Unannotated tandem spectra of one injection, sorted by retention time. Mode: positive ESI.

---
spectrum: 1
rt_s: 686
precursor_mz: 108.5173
Mz: [96.0087, 87.0038, 95.0111, 105.0137, 86.0061, 98.0151, 106.0162, 85.0030, 77.9996, 106.0317, 99.0109, 88.0223, 81.9996, 94.0128, 101.0091, 96.0688]
I: [10000, 8438, 2761, 1326, 1302, 910, 424, 298, 282, 275, 259, 243, 235, 220, 220, 212]

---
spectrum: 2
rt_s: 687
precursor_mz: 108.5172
Mz: [96.0091, 87.0042, 95.0108, 105.0143, 86.0056, 97.0120, 87.0913, 98.0156, 106.0136, 104.0167, 99.0139]
I: [10000, 7339, 2036, 1465, 1335, 526, 282, 275, 259, 244, 237]

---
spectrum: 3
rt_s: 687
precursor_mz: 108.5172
Mz: [96.0090, 87.0037, 86.0059, 95.0107, 105.0143, 104.0153, 77.9987, 90.9494, 89.9395, 97.0110, 77.0035, 102.1362, 97.9415, 105.9381, 92.8980]
I: [10000, 8179, 2261, 1940, 1591, 1072, 795, 375, 357, 313, 259, 259, 250, 232, 215]

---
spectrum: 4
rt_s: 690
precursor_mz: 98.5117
Mz: [96.0089, 87.0028, 77.9987, 97.0091, 86.0061, 90.9457, 95.0097, 88.0243, 78.9990, 87.0973, 76.9989, 86.0561]
I: [10000, 7593, 1241, 1055, 944, 889, 741, 722, 537, 518, 352, 204]

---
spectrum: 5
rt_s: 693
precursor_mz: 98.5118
Mz: [96.0092, 87.0034, 90.9468, 86.0058, 97.0075, 88.0035, 95.0072, 92.9469]
I: [10000, 9014, 1931, 1333, 1058, 598, 483, 460]

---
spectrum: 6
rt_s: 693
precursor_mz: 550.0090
Mz: [133.9712, 115.9606, 151.9778, 536.9936, 135.9718, 526.9919, 232.9185, 470.9875, 247.9330, 131.9751, 425.9714, 496.4777, 268.9273, 527.9959, 450.4827, 480.9690, 498.4642, 431.5018, 539.4997, 506.4767, 154.9961, 490.5063, 478.9731, 528.5154, 321.9317, 451.9649, 505.4956, 507.9964, 246.9173, 530.2342, 512.6672, 117.9604, 525.9879, 238.9514, 339.9326, 525.4792]
I: [10000, 5269, 3403, 2751, 2705, 2563, 2307, 2191, 2168, 1655, 1632, 1609, 1492, 1399, 1282, 1212, 1189, 1142, 1049, 1025, 979, 979, 956, 956, 886, 886, 886, 886, 839, 839, 816, 792, 792, 769, 769, 769]

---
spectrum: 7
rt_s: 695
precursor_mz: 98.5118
Mz: [96.0103, 87.0042, 97.0101, 90.9467, 86.0046, 95.0113, 77.9942]
I: [10000, 9565, 2932, 1899, 1166, 800, 634]

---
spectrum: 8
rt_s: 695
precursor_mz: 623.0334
Mz: [623.0322, 245.9351, 540.0057, 393.9659, 243.9389, 331.9580, 478.0015, 182.9682, 287.9469, 475.9944, 246.9310, 247.9364, 351.9593, 558.0162, 413.9846, 415.9676, 327.9575, 493.9901, 204.9725, 248.9854, 228.9115, 292.9120, 307.9598, 212.9191, 208.9299, 248.9174, 268.9915, 250.9301, 267.9431, 311.9375, 371.9647, 331.0100, 457.9778, 239.9470, 263.9507, 168.9693]
I: [10000, 5805, 5345, 5206, 3802, 3318, 2303, 2281, 2143, 1866, 1774, 1636, 1612, 1543, 1497, 1428, 1382, 1360, 1336, 1267, 1221, 1221, 1221, 1106, 1060, 1060, 1060, 1037, 1014, 1014, 1014, 968, 968, 944, 944, 922]

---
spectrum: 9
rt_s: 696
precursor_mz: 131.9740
Mz: [131.9738, 86.0951, 90.8996, 120.0226, 100.0140, 106.0003, 101.9845, 108.9122, 98.0281, 109.0188, 118.9081, 106.0188, 128.9270, 89.9049, 111.0286, 126.9207, 92.8998, 110.0164, 116.9700, 112.0122, 98.9760, 100.9411, 83.9277, 115.9650, 120.9621, 121.9589]
I: [10000, 7583, 4294, 4294, 3423, 3223, 3088, 2551, 2483, 2080, 2080, 2013, 2013, 1946, 1879, 1812, 1744, 1544, 1477, 1410, 1343, 1343, 1208, 1208, 1208, 739]

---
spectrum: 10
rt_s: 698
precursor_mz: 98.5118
Mz: [87.0025, 96.0083, 97.0093, 88.0024, 74.9387, 77.9979, 95.0125, 87.1037, 87.0306, 87.0832]
I: [10000, 8301, 4192, 2158, 1536, 1287, 1245, 747, 540, 498]

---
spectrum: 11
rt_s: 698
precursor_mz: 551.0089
Mz: [133.9718, 115.9601, 537.0003, 151.9771, 528.9889, 528.0023, 74.9364, 480.9665, 471.9813, 496.4694, 528.4981, 527.0021, 372.6930, 95.0107, 317.9366, 229.9231, 182.9602, 339.0101, 460.4886, 212.9187, 246.9120, 248.9154, 259.9391, 95.0256, 321.7620, 431.9547, 472.9780, 373.9617, 232.9288, 443.4553, 527.9690, 184.9581, 228.8991, 268.8373, 485.7584, 519.0233]
I: [10000, 9131, 7500, 5039, 3181, 2954, 2386, 1780, 1704, 1704, 1666, 1553, 1515, 1477, 1439, 1364, 1288, 1288, 1288, 1250, 1250, 1212, 1212, 1174, 1174, 1174, 1174, 1136, 1099, 1099, 1099, 1061, 1061, 1061, 1061, 1061]

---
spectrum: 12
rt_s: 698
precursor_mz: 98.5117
Mz: [87.0036, 96.0077, 97.0098, 87.0912, 90.9564, 95.0159, 88.0056]
I: [10000, 8726, 2908, 1068, 891, 861, 415]

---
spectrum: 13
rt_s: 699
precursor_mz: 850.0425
Mz: [807.9943, 850.0552, 809.0010, 319.9400, 245.9375, 247.9377, 299.9344, 248.9198, 233.9195, 257.1151, 675.9753, 377.0804, 685.4068, 772.2692, 219.9919, 234.9569, 402.9587, 461.8222, 266.9271, 339.8853, 359.0469, 432.9301, 548.7064, 707.9641, 227.8876, 254.9592, 317.9273, 340.9244, 756.8094, 287.8924, 468.8901, 183.9564, 335.1489, 635.9650, 642.6213, 425.1950]
I: [10000, 4563, 3293, 1825, 1707, 1627, 1548, 1469, 1349, 1310, 1270, 1230, 1151, 1151, 1111, 1111, 1111, 1111, 1071, 1071, 1031, 992, 992, 992, 952, 952, 952, 952, 952, 912, 912, 873, 873, 873, 873, 833]

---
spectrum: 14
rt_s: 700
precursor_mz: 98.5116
Mz: [96.0099, 97.0096, 87.0046, 88.0016, 77.9961, 90.9504]
I: [10000, 4004, 3545, 1812, 791, 765]

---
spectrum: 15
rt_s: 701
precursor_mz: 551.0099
Mz: [133.9711, 536.9971, 151.9807, 115.9606, 527.9908, 480.9880, 95.0079, 537.9943, 481.9886, 117.9606, 537.5020, 470.9859, 440.4697, 468.7198, 526.9987, 212.9056, 482.4990, 396.7573, 131.9671, 131.9809, 156.9906, 188.9600, 528.9874, 116.9541, 436.9783, 187.9495, 242.0890, 266.9176, 284.8434, 472.8861, 89.0685, 229.9225, 390.8159, 390.8673, 450.4987, 528.5108]
I: [10000, 8877, 5000, 4915, 3965, 3318, 2844, 2413, 2371, 2284, 2198, 2112, 1897, 1810, 1768, 1681, 1681, 1594, 1552, 1552, 1552, 1552, 1552, 1509, 1509, 1466, 1422, 1422, 1422, 1422, 1379, 1379, 1379, 1379, 1379, 1337]

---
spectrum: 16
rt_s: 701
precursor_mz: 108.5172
Mz: [87.0045, 96.0096, 105.0156, 94.0116, 99.0183, 95.0149, 88.0022, 83.0435, 98.0139, 86.0004]
I: [10000, 8896, 2034, 1694, 1610, 1313, 1187, 1144, 932, 551]

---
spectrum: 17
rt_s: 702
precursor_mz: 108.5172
Mz: [96.0093, 87.0049, 106.0139, 98.0128, 86.0072, 88.9432]
I: [10000, 6099, 2201, 912, 818, 503]

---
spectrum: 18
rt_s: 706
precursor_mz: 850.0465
Mz: [808.0048, 675.9791, 246.9220, 552.0151, 182.9709, 245.9353, 243.9423, 583.9708, 808.9996, 227.9220, 675.8890, 695.9847, 247.9237, 285.9091, 175.9907, 235.9746, 214.0061, 248.9104, 372.9922, 297.9117, 477.3069, 541.9630, 269.9320, 373.9630, 232.9704, 240.9718, 850.0560, 583.9357, 670.9772, 184.0660, 379.7879, 431.0364, 683.3979, 807.4906, 211.1460, 368.9781]
I: [10000, 2524, 1238, 1145, 1052, 958, 911, 888, 888, 771, 771, 771, 748, 748, 724, 701, 654, 654, 654, 631, 631, 631, 608, 608, 584, 584, 584, 561, 561, 537, 537, 537, 514, 514, 491, 491]

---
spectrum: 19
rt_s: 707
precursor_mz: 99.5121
Mz: [97.0084, 87.0030, 96.0073, 98.0072, 87.9490]
I: [10000, 6846, 3213, 1453, 894]

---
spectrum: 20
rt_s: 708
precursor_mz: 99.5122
Mz: [97.0087, 87.0037, 98.0069, 96.0098, 95.9840, 96.9662, 92.9465, 86.9580, 90.9490]
I: [10000, 9106, 3708, 2781, 1953, 894, 861, 795, 563]

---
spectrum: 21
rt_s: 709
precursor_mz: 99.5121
Mz: [97.0087, 87.0023, 98.0102, 96.0076, 87.0793, 74.9371]
I: [10000, 2944, 2712, 1953, 962, 671]

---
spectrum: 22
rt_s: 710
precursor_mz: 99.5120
Mz: [97.0091, 87.0006, 88.0018, 96.0069, 97.1077, 98.0008]
I: [10000, 1779, 1166, 889, 736, 675]

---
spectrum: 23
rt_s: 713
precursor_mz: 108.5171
Mz: [96.0097, 87.0037, 106.0131, 97.0096, 94.0152, 88.0020, 80.0580, 98.0151]
I: [10000, 3552, 2103, 1401, 1355, 1309, 1215, 1075]

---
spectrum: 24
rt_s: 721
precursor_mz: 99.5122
Mz: [97.0099, 98.0057, 88.0038, 96.0071, 89.0035, 74.9347, 83.0115, 79.0019]
I: [10000, 2466, 2006, 695, 518, 460, 323, 303]

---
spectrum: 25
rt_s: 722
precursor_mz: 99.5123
Mz: [97.0098, 88.0053, 98.0065, 96.0065, 76.9335, 92.9315]
I: [10000, 844, 743, 259, 230, 211]

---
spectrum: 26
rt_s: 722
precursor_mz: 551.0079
Mz: [537.0000, 480.9833, 115.9655, 538.0024, 133.9750, 95.0068, 247.9376, 471.9921, 212.9193, 196.9671, 246.9211, 94.9828, 481.9862, 135.9701, 472.9893, 228.9089, 528.4879, 221.0044, 413.8460, 528.9810, 232.9185, 155.9773, 197.1209, 545.9624, 141.9948, 451.9687, 153.9859, 215.9671, 216.9529, 389.8200, 538.4869, 168.0796, 171.8750, 365.7041, 500.4679, 237.1214]
I: [10000, 4280, 4194, 3601, 2966, 2839, 2754, 2712, 2585, 2119, 2076, 1907, 1907, 1737, 1483, 1440, 1440, 1356, 1356, 1356, 1313, 1271, 1271, 1271, 1229, 1229, 1187, 1187, 1187, 1187, 1187, 1144, 1144, 1144, 1144, 1102]

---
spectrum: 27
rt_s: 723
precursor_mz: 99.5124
Mz: [97.0090, 98.0073, 88.0041, 96.0087, 92.9488, 74.9361, 89.0004]
I: [10000, 2041, 743, 539, 476, 295, 215]

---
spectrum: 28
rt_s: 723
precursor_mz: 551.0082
Mz: [537.0003, 527.9950, 480.9909, 115.9641, 133.9736, 497.4631, 95.0070, 433.9540, 526.9980, 450.4742, 472.9964, 135.9740, 537.5016, 504.8990, 469.4882, 538.0001, 549.0364, 117.9601, 183.9057, 265.0182, 436.7455, 202.9658, 319.9254, 388.7533, 192.9713, 360.8470, 426.9790, 441.5358, 481.4673, 185.9441, 545.9419, 256.9637, 269.8933, 528.2212, 235.9586, 350.0220]
I: [10000, 8066, 7007, 5854, 5532, 3225, 2581, 2534, 2396, 2305, 2212, 2166, 2120, 1981, 1936, 1843, 1843, 1797, 1797, 1797, 1705, 1659, 1659, 1659, 1613, 1521, 1521, 1428, 1428, 1383, 1383, 1337, 1337, 1337, 1290, 1290]

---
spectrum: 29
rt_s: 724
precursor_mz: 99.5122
Mz: [97.0094, 98.0076, 88.0037, 89.0016, 96.0079, 87.0030, 78.9981, 74.9360]
I: [10000, 1713, 1606, 569, 529, 405, 254, 209]

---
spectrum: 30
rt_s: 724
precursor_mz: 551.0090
Mz: [536.9981, 527.9938, 480.9993, 133.9749, 528.9958, 115.9619, 471.9830, 95.0096, 537.5008, 537.9933, 299.9294, 529.9721, 135.9689, 545.9487, 247.9329, 481.4804, 117.9599, 472.9839, 94.9398, 441.4720, 238.8888, 497.4804, 528.4864, 540.0048, 221.9676, 414.7051, 424.9908, 509.3792, 471.0030, 525.9873, 134.9778, 212.9165, 248.9227, 321.9221, 531.3141, 128.9339]
I: [10000, 9097, 8281, 7383, 7383, 6523, 4592, 4507, 3821, 3691, 2961, 2747, 2705, 2661, 2617, 2617, 2489, 2318, 2017, 1760, 1674, 1631, 1631, 1631, 1545, 1545, 1545, 1503, 1459, 1459, 1416, 1416, 1416, 1416, 1416, 1373]

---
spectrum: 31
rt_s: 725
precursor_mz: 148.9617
Mz: [148.9631, 116.9712, 126.9676, 76.9531, 109.0918, 110.9159, 120.0729, 130.9508, 115.9616, 117.9745, 105.9478, 133.9589, 121.0367, 102.9494]
I: [10000, 8237, 1863, 1209, 1209, 1078, 1046, 883, 784, 784, 686, 588, 555, 523]

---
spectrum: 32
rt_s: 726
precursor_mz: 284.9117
Mz: [279.9026, 261.8936, 228.8945, 251.9078, 234.9049, 233.8990, 259.8980, 280.9018, 254.8944, 209.8875, 235.9113, 148.9668, 262.9023, 281.9067, 118.9677, 263.8919, 212.8880, 171.9797, 192.8535, 205.8657, 211.8723, 133.9697, 210.8853, 258.8973, 126.9639, 152.9697, 269.9168, 117.9355, 238.8877, 248.9018, 117.9604, 244.8904, 245.8762, 256.8917, 279.8633, 229.8936]
I: [10000, 7974, 5708, 5630, 2632, 2590, 2267, 2267, 2227, 2064, 2024, 1984, 1821, 1821, 1741, 1538, 1498, 1458, 1417, 1174, 1174, 1133, 1093, 1012, 972, 972, 972, 931, 931, 931, 891, 891, 891, 891, 891, 850]

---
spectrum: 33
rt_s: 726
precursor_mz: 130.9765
Mz: [97.0098, 115.9628, 116.9689, 106.0163, 111.0222, 120.0309, 119.0136, 107.0142, 98.0076, 86.0948, 74.9381, 118.0242, 88.0038, 94.0110, 97.1265, 120.9656, 121.9610, 111.9467, 124.9661, 85.0059, 89.9045, 117.9597, 128.9491, 105.9940]
I: [10000, 4917, 3760, 3555, 2231, 2190, 2148, 1942, 1736, 1694, 1364, 1322, 1281, 1281, 1198, 1074, 1074, 1033, 1033, 909, 785, 785, 744, 661]

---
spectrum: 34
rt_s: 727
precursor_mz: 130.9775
Mz: [97.0086, 106.0137, 116.9730, 120.0276, 111.0206, 88.0063, 126.9652, 112.0169, 98.0096, 100.0163, 78.9955, 109.0195, 119.0185, 96.0072, 78.9340, 117.9567, 130.9760, 101.9415, 114.0230, 112.9658, 90.9351, 102.9583, 93.9538, 113.9543, 120.9643]
I: [10000, 6240, 3889, 3760, 3503, 2649, 2393, 2094, 1880, 1453, 1367, 1367, 1367, 1239, 1154, 1111, 1068, 1025, 1025, 940, 897, 897, 684, 684, 641]

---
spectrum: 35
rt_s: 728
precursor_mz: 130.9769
Mz: [97.0096, 106.0150, 111.0216, 86.0951, 116.9714, 109.0193, 98.0092, 120.9590, 89.9036, 88.0037, 128.9318, 129.0171, 84.9946, 121.9637, 107.9439, 118.9641, 120.0254, 107.0153, 117.9596, 119.0109, 119.9606, 109.9601, 91.9387, 103.8661, 112.9020, 124.9585, 109.0851, 97.9460]
I: [10000, 6187, 4136, 4006, 2917, 2212, 1475, 1282, 1250, 1058, 1058, 1058, 961, 961, 897, 897, 833, 737, 641, 609, 609, 577, 545, 545, 545, 513, 417, 385]

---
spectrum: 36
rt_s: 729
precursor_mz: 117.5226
Mz: [94.9434, 112.9540, 76.9326, 110.9586, 96.0052, 107.0192, 115.9623, 104.0177, 104.9347, 106.9162, 102.9470, 93.9571, 106.9559, 108.0217, 92.9467, 95.9424]
I: [10000, 6868, 5238, 3196, 2721, 2653, 2449, 2108, 2108, 1632, 1564, 1496, 1496, 1360, 1225, 816]

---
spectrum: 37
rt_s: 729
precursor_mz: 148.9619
Mz: [148.9626, 116.9732, 105.0729, 146.9569, 121.9589, 116.9520, 114.9625]
I: [10000, 5161, 2140, 1628, 1256, 744, 512]

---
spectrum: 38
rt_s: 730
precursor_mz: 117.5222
Mz: [94.9421, 76.9320, 103.0161, 106.0174, 75.9209, 112.9540, 84.9366, 92.9487, 100.1096, 113.9525, 102.9472, 94.9602, 74.9347, 93.9554]
I: [10000, 7352, 3627, 3527, 3137, 2940, 2352, 2352, 2254, 2156, 2059, 1764, 1568, 1568]

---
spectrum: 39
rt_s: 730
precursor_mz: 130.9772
Mz: [111.0205, 97.0093, 106.0125, 98.0043, 115.9644, 88.0044, 86.0940, 119.0131, 87.9157, 99.0134, 94.0124, 117.9559, 88.0318, 107.0153, 114.0227, 109.0192, 113.9640, 115.9486, 88.1235, 125.9704, 89.9090, 116.9729, 121.0240]
I: [10000, 9722, 7222, 5649, 4814, 4722, 3518, 2871, 2778, 2778, 2686, 2686, 2500, 2407, 2222, 2130, 2130, 1759, 1482, 1482, 1296, 1296, 1111]

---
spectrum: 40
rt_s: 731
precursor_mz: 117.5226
Mz: [94.9408, 76.9327, 112.9523, 115.9679, 109.0210, 86.0612, 74.9367, 115.0105, 85.0068, 99.0448, 93.9570, 111.9550]
I: [10000, 3459, 3188, 3135, 2054, 2000, 1946, 1946, 1783, 1676, 1027, 811]

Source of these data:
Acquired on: maXis 4G
Study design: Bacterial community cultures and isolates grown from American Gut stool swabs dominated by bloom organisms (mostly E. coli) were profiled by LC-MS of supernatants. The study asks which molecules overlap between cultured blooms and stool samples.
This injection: run type: blank
Study: AMG Bloom Attack
Accession: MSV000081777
